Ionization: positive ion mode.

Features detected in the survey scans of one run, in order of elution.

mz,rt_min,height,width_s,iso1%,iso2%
110.520,9.34,7.8e0,4,-,-
117.935,9.34,8.2e0,6,-,-
110.516,9.34,7.1e0,5,-,-
114.967,9.37,9.9e0,3,-,-
112.519,9.38,1.4e1,4,-,-
169.977,9.39,2.5e1,12,-,-
142.957,9.39,1.1e1,6,-,-
153.986,9.39,8.1e0,8,-,-
115.962,9.39,2.5e1,6,-,-
145.961,9.39,7.9e0,3,-,-
258.888,9.40,1.5e1,5,-,-
140.997,9.42,1.5e1,4,-,-
182.980,9.43,3.3e1,6,-,-
111.517,9.43,1.8e1,4,-,-
112.514,9.44,1.0e1,9,-,-
182.985,9.45,3.7e1,7,-,-
153.966,9.46,1.1e1,2,-,-
100.008,9.47,1.3e1,2,-,-
156.967,9.47,1.2e1,4,-,-
184.983,9.48,2.6e1,12,-,-
303.878,9.49,1.7e1,7,-,-
112.962,9.49,1.7e1,9,-,-
316.281,9.49,8.1e0,3,-,-
182.979,9.50,2.8e1,4,-,-
140.995,9.51,1.4e1,6,-,-
201.006,9.52,3.1e1,9,-,-
113.017,9.52,1.9e1,4,-,-
114.967,9.52,1.1e1,7,-,-
115.965,9.54,2.8e1,36,-,-
171.999,9.54,1.0e1,5,-,-
142.985,9.54,8.8e0,2,-,-
258.892,9.56,2.3e1,4,-,-
149.954,9.56,8.1e0,6,-,-
165.985,9.57,9.5e0,4,-,-
113.012,9.58,1.4e1,5,-,-
143.958,9.59,2.4e1,7,-,-
111.517,9.60,2.9e1,8,-,-
201.005,9.61,2.0e1,8,-,-
171.995,9.61,1.2e1,5,-,-
169.978,9.62,1.7e1,5,-,-
